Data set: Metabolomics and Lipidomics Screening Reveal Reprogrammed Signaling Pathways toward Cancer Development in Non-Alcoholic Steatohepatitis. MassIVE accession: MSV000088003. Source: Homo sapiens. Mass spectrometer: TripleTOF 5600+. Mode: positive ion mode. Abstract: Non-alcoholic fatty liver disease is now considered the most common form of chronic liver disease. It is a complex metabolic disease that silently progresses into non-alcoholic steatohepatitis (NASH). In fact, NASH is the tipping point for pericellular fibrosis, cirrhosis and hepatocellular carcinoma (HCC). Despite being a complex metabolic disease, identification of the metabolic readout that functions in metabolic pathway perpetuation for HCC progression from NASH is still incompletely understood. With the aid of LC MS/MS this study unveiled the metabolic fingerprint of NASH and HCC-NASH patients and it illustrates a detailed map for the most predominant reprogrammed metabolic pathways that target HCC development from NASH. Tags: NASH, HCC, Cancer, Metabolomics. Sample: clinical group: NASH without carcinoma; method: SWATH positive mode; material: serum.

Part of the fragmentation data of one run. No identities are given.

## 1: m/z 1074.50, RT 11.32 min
```
1072.370=65%
1068.488=66%
1067.390=70%
1066.508=86%
1065.247=98%
1064.705=95%
1063.536=75%
1060.650=75%
1060.273=70%
1059.515=68%
1058.848=90%
1058.067=65%
1056.755=87%
1054.646=68%
1053.092=82%
1052.794=65%
1052.502=75%
1052.413=100%
```

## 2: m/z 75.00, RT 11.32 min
```
70.063=5%
69.045=11%
67.055=4%
60.081=6%
60.049=16%
59.049=100%
53.002=17%
```

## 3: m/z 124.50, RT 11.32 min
```
122.100=18%
121.032=18%
120.082=19%
118.087=100%
114.088=16%
109.010=23%
103.060=17%
91.055=25%
84.045=21%
77.039=25%
73.066=16%
72.081=23%
70.065=31%
65.039=35%
59.050=60%
58.065=83%
57.069=20%
51.023=18%
```

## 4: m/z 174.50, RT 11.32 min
```
172.076=10%
170.097=8%
163.119=4%
152.072=4%
151.114=6%
149.022=15%
147.112=5%
144.086=7%
135.042=6%
131.066=13%
130.065=100%
128.054=7%
120.076=4%
107.054=5%
84.959=7%
81.068=9%
55.054=4%
55.017=4%
```

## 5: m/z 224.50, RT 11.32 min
```
220.181=25%
219.174=26%
217.101=29%
213.157=21%
212.162=47%
206.161=26%
205.159=89%
203.058=22%
194.152=21%
187.125=18%
177.129=28%
173.092=21%
161.092=18%
149.022=100%
147.115=24%
140.997=18%
131.079=20%
93.068=25%
```

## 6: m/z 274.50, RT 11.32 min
```
205.084=6%
150.025=12%
149.021=100%
```

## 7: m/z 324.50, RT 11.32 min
```
321.133=64%
315.141=100%
313.153=59%
312.214=60%
310.210=73%
307.184=57%
301.130=37%
299.142=77%
285.184=37%
284.178=47%
272.125=43%
269.128=47%
239.126=39%
226.108=36%
215.116=37%
198.080=38%
180.104=34%
112.897=64%
```

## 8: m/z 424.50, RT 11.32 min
```
421.228=69%
416.253=64%
415.254=41%
415.190=36%
414.306=100%
413.302=52%
412.279=45%
409.196=84%
407.179=45%
405.145=41%
401.256=40%
385.211=82%
337.253=39%
295.106=54%
221.085=75%
207.033=55%
133.087=56%
112.897=96%
```

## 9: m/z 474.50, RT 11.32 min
```
469.196=29%
465.227=60%
464.213=91%
459.168=28%
453.211=30%
446.120=40%
445.120=100%
431.086=32%
430.092=36%
429.088=91%
369.117=52%
345.146=38%
343.014=30%
342.013=46%
341.019=79%
281.053=26%
221.081=40%
147.061=40%
```

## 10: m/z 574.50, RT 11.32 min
```
569.297=6%
567.190=10%
566.338=6%
565.326=25%
563.319=5%
561.369=37%
560.363=100%
559.335=8%
558.364=6%
556.321=5%
543.335=9%
345.231=5%
343.164=10%
338.692=5%
327.237=6%
177.114=9%
133.086=12%
89.062=6%
```

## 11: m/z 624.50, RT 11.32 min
```
619.487=7%
617.476=4%
612.188=7%
611.186=15%
610.343=10%
610.186=20%
609.348=34%
606.394=14%
605.397=38%
604.392=100%
602.325=5%
601.306=7%
587.365=9%
355.069=11%
303.172=5%
177.114=5%
133.087=11%
89.060=5%
```

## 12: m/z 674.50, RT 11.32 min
```
672.349=6%
671.346=18%
670.348=37%
669.344=100%
667.367=4%
667.248=4%
666.340=5%
664.308=4%
657.343=5%
657.244=6%
655.347=8%
654.376=15%
653.367=23%
464.283=5%
```

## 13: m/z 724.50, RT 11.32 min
```
722.227=63%
720.353=38%
718.423=52%
718.272=58%
717.252=38%
716.378=54%
714.273=60%
709.240=50%
708.408=54%
707.383=83%
706.385=83%
705.344=37%
704.360=100%
704.299=48%
703.409=66%
703.279=87%
701.391=54%
699.775=72%
```

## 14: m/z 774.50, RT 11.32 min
```
772.452=26%
772.149=26%
769.418=36%
769.301=26%
768.494=29%
767.307=25%
765.417=30%
764.435=54%
763.274=25%
761.392=37%
761.221=26%
760.221=38%
759.437=100%
759.211=49%
758.569=35%
757.366=35%
751.431=42%
750.396=30%
```

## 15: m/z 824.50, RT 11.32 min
```
822.411=41%
821.354=93%
820.518=100%
820.416=43%
819.384=36%
818.324=38%
817.427=90%
813.371=61%
809.333=43%
808.485=42%
807.698=42%
807.339=42%
805.451=38%
804.432=99%
804.170=47%
803.436=81%
803.383=38%
788.259=37%
```

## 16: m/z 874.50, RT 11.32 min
```
872.813=44%
870.317=59%
870.201=53%
869.387=79%
868.736=46%
866.452=73%
865.928=48%
864.403=48%
862.889=100%
861.456=46%
860.340=68%
860.279=85%
859.386=51%
857.354=61%
855.330=63%
854.368=51%
852.491=67%
852.241=67%
```

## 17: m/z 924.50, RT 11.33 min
```
922.237=95%
921.486=89%
921.389=65%
920.741=65%
920.255=100%
918.573=57%
918.404=57%
917.513=59%
914.198=59%
909.004=69%
908.577=70%
905.483=56%
904.777=91%
904.561=56%
904.242=80%
902.389=88%
902.178=85%
901.992=74%
```

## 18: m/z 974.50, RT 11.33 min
```
971.405=42%
970.224=52%
968.806=92%
964.946=50%
964.793=71%
962.442=72%
962.081=62%
961.957=55%
961.622=42%
961.540=43%
961.455=43%
961.379=95%
961.205=100%
960.603=55%
959.491=45%
955.579=55%
952.574=69%
951.593=44%
```

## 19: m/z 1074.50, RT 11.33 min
```
1071.434=55%
1068.169=77%
1066.556=98%
1063.664=49%
1063.140=53%
1062.885=62%
1062.667=49%
1062.096=60%
1061.074=62%
1059.410=53%
1057.456=66%
1056.051=51%
1053.324=51%
1052.792=64%
1052.674=72%
1052.515=100%
1052.325=56%
1052.240=64%
```

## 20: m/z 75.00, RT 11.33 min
```
72.081=12%
70.065=7%
69.045=17%
61.036=19%
60.081=11%
60.049=7%
59.048=100%
56.052=4%
53.002=13%
```

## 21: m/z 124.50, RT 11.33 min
```
122.093=20%
121.027=18%
118.086=100%
116.071=15%
106.064=22%
91.055=12%
81.066=16%
77.037=45%
73.065=17%
72.082=23%
70.064=13%
67.053=23%
65.038=37%
59.073=16%
59.050=94%
58.065=67%
55.053=12%
53.037=23%
```

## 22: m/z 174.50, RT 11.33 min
```
172.077=15%
163.040=6%
162.110=8%
159.068=6%
155.106=6%
149.021=12%
147.088=8%
135.045=7%
131.064=12%
130.064=100%
115.053=7%
103.050=7%
93.063=7%
84.958=6%
81.069=6%
77.036=6%
65.037=6%
59.047=6%
```

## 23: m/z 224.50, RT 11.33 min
```
217.102=21%
212.161=29%
205.157=39%
177.126=16%
160.075=15%
159.062=16%
158.026=16%
149.022=100%
145.100=15%
95.086=19%
93.069=31%
91.053=24%
81.068=19%
79.053=16%
77.038=20%
73.064=22%
69.068=21%
57.069=16%
```

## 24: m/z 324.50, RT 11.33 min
```
319.276=35%
315.132=89%
312.222=87%
310.212=52%
309.208=41%
307.242=31%
299.140=93%
269.122=39%
255.118=38%
195.123=28%
177.113=28%
173.071=31%
143.072=34%
133.088=38%
114.895=34%
112.895=100%
111.122=31%
85.029=35%
```

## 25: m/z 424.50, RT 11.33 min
```
420.211=48%
415.272=36%
414.314=63%
413.231=36%
411.275=36%
409.194=65%
407.179=40%
405.223=100%
401.194=53%
341.011=37%
295.109=76%
281.049=46%
227.118=40%
221.085=49%
207.031=54%
149.023=76%
133.084=36%
112.895=53%
```

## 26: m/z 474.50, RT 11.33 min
```
464.214=100%
461.177=26%
460.168=27%
453.206=28%
447.117=32%
446.112=33%
445.116=90%
430.087=35%
429.083=69%
369.116=24%
343.020=27%
341.016=76%
314.177=22%
297.124=29%
295.103=32%
281.052=27%
221.083=48%
147.067=30%
```

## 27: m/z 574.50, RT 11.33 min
```
572.328=6%
569.308=7%
567.204=10%
566.329=11%
565.318=26%
562.373=10%
561.369=41%
561.279=6%
560.366=100%
559.476=12%
558.329=11%
556.320=8%
543.334=12%
343.166=11%
327.231=11%
177.112=6%
133.087=10%
89.060=7%
```

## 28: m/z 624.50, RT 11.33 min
```
615.445=5%
612.181=7%
611.182=12%
610.352=11%
610.187=20%
609.342=35%
606.394=9%
605.394=39%
604.390=100%
601.307=11%
587.370=11%
478.226=6%
356.068=5%
355.070=13%
303.170=7%
177.111=8%
133.085=12%
89.059=7%
```

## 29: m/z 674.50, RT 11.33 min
```
672.347=8%
671.350=23%
670.349=37%
669.344=100%
664.308=5%
654.370=6%
653.370=22%
650.423=4%
429.085=5%
```

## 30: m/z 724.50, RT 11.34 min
```
721.358=71%
721.246=55%
719.214=86%
718.775=55%
713.323=100%
712.409=45%
710.258=88%
709.290=48%
709.244=61%
707.398=59%
707.253=59%
706.368=63%
704.358=56%
703.279=92%
702.360=74%
701.324=45%
700.357=49%
699.281=45%
```
